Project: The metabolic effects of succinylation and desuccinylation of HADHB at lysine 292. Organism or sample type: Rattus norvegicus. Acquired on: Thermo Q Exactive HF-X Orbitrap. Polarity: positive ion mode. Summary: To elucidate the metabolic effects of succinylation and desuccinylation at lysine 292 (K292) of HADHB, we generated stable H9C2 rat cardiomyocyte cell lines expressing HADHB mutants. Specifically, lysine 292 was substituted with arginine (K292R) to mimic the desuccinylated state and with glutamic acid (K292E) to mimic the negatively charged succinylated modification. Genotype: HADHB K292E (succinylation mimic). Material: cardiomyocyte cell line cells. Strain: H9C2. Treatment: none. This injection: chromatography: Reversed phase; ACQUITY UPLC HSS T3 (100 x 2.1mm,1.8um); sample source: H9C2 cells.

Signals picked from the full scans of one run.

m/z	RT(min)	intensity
561.6555	2.95	2.3e6
921.8213	2.95	1.1e6
285.1571	2.97	1.0e7
560.9919	2.97	5.6e6
618.3249	2.97	4.1e6
262.1113	2.97	3.9e6
427.2333	2.97	2.8e6
617.6994	2.97	2.5e6
435.4997	2.97	2.3e6
931.1472	2.97	2.1e6
389.8743	2.97	1.8e6
298.9209	2.97	1.5e6
615.9469	2.97	1.2e6
410.8849	2.97	1.2e6
428.9873	2.97	1.1e6
271.0768	2.97	9.0e5
615.5696	2.97	8.9e5
406.7474	2.98	4.3e6
706.3651	2.98	2.1e6
508.2753	2.98	1.5e6
409.2156	2.98	8.3e5
404.5852	2.99	9.2e6
618.0772	2.99	6.5e6
549.2875	2.99	3.7e6
706.2244	2.99	3.1e6
144.1748	2.99	2.8e6
705.9425	2.99	2.7e6
306.9123	2.99	2.4e6
398.2223	2.99	2.1e6
435.7489	2.99	2.0e6
565.2946	2.99	1.8e6
307.1630	2.99	1.5e6
113.0964	2.99	1.5e6
502.7719	2.99	1.4e6
435.2495	2.99	1.2e6
523.9561	2.99	1.2e6
508.5271	2.99	1.1e6
615.8156	2.99	1.1e6
338.3423	2.99	8.2e5
617.9460	3.00	8.4e6
617.8226	3.00	5.5e6
606.3704	3.00	5.1e6
549.3992	3.00	4.9e6
828.0961	3.00	3.5e6
647.0156	3.00	2.9e6
388.7334	3.00	2.4e6
558.2773	3.00	1.9e6
757.6597	3.00	1.7e6
552.9510	3.00	1.4e6
757.9062	3.00	1.2e6
823.7642	3.00	1.0e6
409.1844	3.02	6.4e6
549.5096	3.02	5.3e6
618.2012	3.02	4.8e6
110.5224	3.02	3.4e6
347.6982	3.02	2.0e6
727.3581	3.02	1.9e6
706.5159	3.02	1.8e6
430.2659	3.02	1.7e6
388.9850	3.02	1.6e6
493.2630	3.02	1.6e6
618.5726	3.02	1.5e6
479.2673	3.02	1.4e6
549.1784	3.02	1.4e6
370.1983	3.02	1.3e6
626.3078	3.02	1.2e6
757.9177	3.02	1.0e6
265.1765	3.03	7.8e6
366.8927	3.03	3.1e6
292.2123	3.03	2.4e6
453.2602	3.03	2.3e6
618.4479	3.03	2.3e6
449.6470	3.03	1.8e6
408.8826	3.03	1.5e6
422.7322	3.03	1.4e6
423.0212	3.03	1.3e6
589.3135	3.03	1.2e6
461.2541	3.03	1.2e6
502.5190	3.03	1.2e6
213.1102	3.03	1.1e6
355.9445	3.04	9.6e6
255.1207	3.04	2.2e6
594.8078	3.04	1.8e6
402.2179	3.04	1.5e6
449.8468	3.04	1.5e6
450.0489	3.04	9.1e5
403.2338	3.04	9.0e5
112.5197	3.04	8.5e5
473.9232	3.06	6.3e6
419.2280	3.06	2.7e6
638.7944	3.06	2.6e6
188.1279	3.06	1.8e6
721.3748	3.06	1.2e6
682.8565	3.06	1.1e6
438.8412	3.06	1.1e6
156.0484	3.06	9.3e5
341.8666	3.06	8.5e5
520.1403	3.06	8.3e5
433.8293	3.07	8.8e6
434.2294	3.07	7.1e6
542.0367	3.07	3.9e6
434.4292	3.07	3.9e6
421.7520	3.07	3.0e6
352.1898	3.07	1.9e6
549.8426	3.07	1.7e6
413.7547	3.07	1.5e6
352.4386	3.07	1.4e6
422.8223	3.07	8.9e5
147.0764	3.07	8.7e5
129.0546	3.07	8.1e5
542.2872	3.08	3.7e6
828.0850	3.08	2.6e6
549.7313	3.08	2.4e6
493.7050	3.08	1.8e6
572.2913	3.08	1.7e6
456.2389	3.08	1.6e6
438.4415	3.08	1.4e6
376.5518	3.08	1.2e6
823.5994	3.08	1.1e6
466.9328	3.08	9.8e5
397.2607	3.08	9.5e5
450.2469	3.08	8.4e5
706.0841	3.09	3.2e6
620.8257	3.09	2.4e6
614.2923	3.09	2.0e6
354.7009	3.09	1.9e6
285.6674	3.09	1.7e6
434.6328	3.09	1.6e6
508.0043	3.09	1.2e6
274.0916	3.09	1.2e6
612.1827	3.09	1.1e6
185.1295	3.09	9.0e5
627.3100	3.09	8.7e5
136.1123	3.09	8.2e5
219.1134	3.11	6.0e6
307.1434	3.11	1.4e6
470.2505	3.11	1.3e6
428.9876	3.11	1.2e6
469.9992	3.11	1.1e6
154.1226	3.11	1.0e6
125.0600	3.11	9.9e5
349.5302	3.11	9.6e5
358.2184	3.11	9.5e5
160.0757	3.11	8.6e5
202.0864	3.12	4.7e6
192.0768	3.12	8.3e5
402.7401	3.13	2.5e6
424.7488	3.13	1.8e6
637.8305	3.13	1.6e6
481.7682	3.13	1.5e6
613.8523	3.13	1.4e6
431.7482	3.13	1.3e6
414.6320	3.13	1.1e6
552.1746	3.13	1.0e6
424.4981	3.14	2.3e6
402.9912	3.14	2.2e6
431.4987	3.14	1.5e6
293.5521	3.14	1.4e6
795.6596	3.14	1.3e6
714.3625	3.14	1.2e6
410.1908	3.14	1.0e6
193.1438	3.14	1.0e6
429.2366	3.14	1.0e6
484.3484	3.14	8.8e5
147.0764	3.14	8.2e5
438.7182	3.16	1.0e7
502.5119	3.16	5.7e6
502.2635	3.16	4.8e6
453.2087	3.16	4.5e6
215.1263	3.16	3.5e6
366.4391	3.16	2.9e6
561.9618	3.16	2.8e6
366.6889	3.16	2.1e6
293.3522	3.16	2.0e6
370.6775	3.16	1.6e6
654.4548	3.16	1.4e6
620.9359	3.16	1.4e6
238.1102	3.16	1.2e6
486.4602	3.16	1.2e6
689.3568	3.16	8.3e5
409.2554	3.17	3.1e6
486.8580	3.17	1.4e6
613.3789	3.17	1.1e6
226.1442	3.17	1.1e6
632.3160	3.17	1.0e6
267.1804	3.17	9.5e5
500.2693	3.17	9.4e5
289.1616	3.17	9.3e5
397.2614	3.17	9.0e5
229.1049	3.17	8.1e5
379.8642	3.18	6.1e6
508.9583	3.18	3.7e6
828.2644	3.18	1.8e6
819.9196	3.18	1.6e6
289.8299	3.18	1.5e6
486.6589	3.18	1.3e6
568.2793	3.18	1.3e6
607.8197	3.18	1.2e6
572.3160	3.18	1.1e6
369.9441	3.18	1.0e6
538.2361	3.18	9.5e5
370.1929	3.18	9.5e5
565.6632	3.18	9.1e5
569.2911	3.18	8.8e5
557.3292	3.18	8.2e5
80.0500	3.19	8.1e6
602.8354	3.19	3.4e6
390.5632	3.19	1.6e6
356.5244	3.19	1.5e6
526.5975	3.19	1.2e6
389.2362	3.19	1.1e6
608.0724	3.19	1.1e6
351.4544	3.19	1.0e6
435.0019	3.21	2.0e6
608.3219	3.21	1.6e6
506.7851	3.21	1.3e6
325.6791	3.21	1.1e6
480.0634	3.21	9.4e5
351.2037	3.21	9.2e5
344.0089	3.22	2.9e6
429.7609	3.22	2.5e6
344.2092	3.22	2.4e6
435.2513	3.22	1.7e6
180.1021	3.22	1.5e6
474.0451	3.22	1.4e6
445.9072	3.22	1.4e6
507.2846	3.22	1.3e6
473.8439	3.22	1.1e6
425.1843	3.22	9.4e5
450.5937	3.23	4.8e6
579.3074	3.23	4.2e6
338.9483	3.23	2.9e6
891.7826	3.23	2.1e6
891.6394	3.23	1.9e6
891.9250	3.23	1.7e6
675.3826	3.23	1.4e6
473.6411	3.23	1.4e6
295.8957	3.23	1.3e6
589.3066	3.23	1.2e6
296.1464	3.23	1.2e6
521.7522	3.23	1.1e6
519.2816	3.23	9.6e5
891.5011	3.24	2.0e6
335.1263	3.24	1.3e6
398.7093	3.24	1.0e6
891.2082	3.24	1.0e6
517.3015	3.24	9.5e5
866.4068	3.24	9.0e5
357.1082	3.24	9.0e5
398.9600	3.24	8.6e5
241.1100	3.26	4.2e6
268.6492	3.26	2.5e6
430.0107	3.26	2.2e6
440.6824	3.26	1.8e6
506.2697	3.26	1.3e6
480.2572	3.26	1.2e6
353.4527	3.26	1.1e6
116.1075	3.27	2.6e6
414.0419	3.27	1.8e6
560.2900	3.27	1.8e6
481.2107	3.27	1.7e6
344.4101	3.27	1.6e6
505.7688	3.27	1.2e6
724.5353	3.27	1.1e6
489.6615	3.27	1.0e6
503.2988	3.27	9.2e5
459.2811	3.28	7.1e6
481.2620	3.28	5.4e6
595.2945	3.28	4.7e6
880.3570	3.28	3.5e6
471.9292	3.28	3.2e6
497.2357	3.28	2.9e6
120.0560	3.28	2.3e6
506.0183	3.28	1.2e6
742.9063	3.28	1.1e6
597.3040	3.28	1.1e6
724.3665	3.28	9.6e5
391.2336	3.28	9.1e5
478.2567	3.28	9.0e5
495.6065	3.29	7.6e6
576.0507	3.29	6.1e6
575.7990	3.29	5.7e6
555.5540	3.29	4.0e6
577.3155	3.29	3.7e6
413.8405	3.29	1.5e6
481.5924	3.29	1.3e6
375.2293	3.29	1.2e6
471.2424	3.29	1.1e6
585.7902	3.29	1.0e6
212.1183	3.29	8.5e5
83.0662	3.29	8.3e5
83.0552	3.29	8.1e5
528.7996	3.31	6.4e6
577.5607	3.31	5.3e6
555.8073	3.31	4.9e6
602.6439	3.31	1.9e6
359.4481	3.31	1.5e6
452.9207	3.31	1.4e6
621.9472	3.31	1.3e6
484.3146	3.31	1.2e6
390.9831	3.31	1.1e6
476.9334	3.31	1.1e6
565.6143	3.31	1.1e6
375.4295	3.31	1.0e6
481.4257	3.31	1.0e6
827.9170	3.31	1.0e6
769.7473	3.31	9.9e5
265.8455	3.31	8.7e5
613.8190	3.31	8.7e5
312.8585	3.32	4.5e6
601.9708	3.32	2.5e6
557.8168	3.32	2.5e6
514.7886	3.32	1.6e6
563.7981	3.32	1.5e6
320.8681	3.32	1.3e6
743.4141	3.32	1.2e6
446.4540	3.33	3.2e6
463.2594	3.33	1.3e6
602.0840	3.33	1.2e6
353.7047	3.33	9.8e5
391.9715	3.34	8.3e6
111.1170	3.34	7.0e6
338.6867	3.34	6.8e6
679.0504	3.34	6.0e6
446.2581	3.34	3.1e6
627.8340	3.34	3.1e6
557.5684	3.34	2.6e6
142.1226	3.34	2.5e6
359.1965	3.34	2.0e6
486.9225	3.34	1.2e6
446.8572	3.34	1.1e6
530.2790	3.34	1.1e6
563.5470	3.34	1.0e6
368.5468	3.34	9.9e5
136.9403	3.34	8.5e5
676.3698	3.34	8.3e5
457.8592	3.34	8.2e5
719.4227	3.36	9.1e6
188.1279	3.36	5.4e6
414.2423	3.36	4.7e6
170.1172	3.36	4.6e6
210.1097	3.36	2.3e6
144.9824	3.36	2.0e6
522.2931	3.36	1.9e6
530.7717	3.36	1.5e6
562.3058	3.36	1.4e6
381.1012	3.36	1.3e6
579.3240	3.36	1.2e6
153.9931	3.36	8.2e5
446.6562	3.37	1.9e6
495.2379	3.37	1.8e6
680.0567	3.37	1.7e6
613.3228	3.37	1.7e6
527.2936	3.37	1.6e6
478.5932	3.37	1.0e6
123.1169	3.38	3.6e6
107.0857	3.38	2.3e6
169.1223	3.38	2.3e6
505.6156	3.38	2.2e6
552.3139	3.38	1.5e6
470.1586	3.38	1.1e6
146.9804	3.38	9.0e5
611.8241	3.38	8.7e5
209.1161	3.38	8.2e5
733.4302	3.39	9.0e6
245.1864	3.39	3.4e6
341.6985	3.39	2.5e6
492.6630	3.39	1.5e6
361.1962	3.39	1.4e6
370.2459	3.39	1.2e6
615.0763	3.39	1.0e6
797.4449	3.39	9.1e5
559.0564	3.39	9.0e5
251.0003	3.39	8.9e5
579.8003	3.41	3.1e6
503.3060	3.41	3.0e6
541.2620	3.41	1.3e6
552.8084	3.41	1.0e6
317.1950	3.41	8.5e5
555.3228	3.42	5.3e6
341.9500	3.42	2.0e6
586.3224	3.42	2.0e6
615.3237	3.42	1.7e6
492.4608	3.42	1.5e6
579.3000	3.42	1.5e6
258.1152	3.42	1.2e6
174.1129	3.42	1.2e6
802.1180	3.42	1.1e6
828.4158	3.42	9.0e5
313.0253	3.43	3.7e6
438.1365	3.43	3.4e6
579.5477	3.43	3.0e6
525.2864	3.43	2.3e6
298.1086	3.43	1.2e6
259.1514	3.43	1.1e6
609.8488	3.45	2.6e6
199.0946	3.45	2.6e6
585.2943	3.45	1.9e6
680.8585	3.45	1.3e6
151.0324	3.45	1.3e6
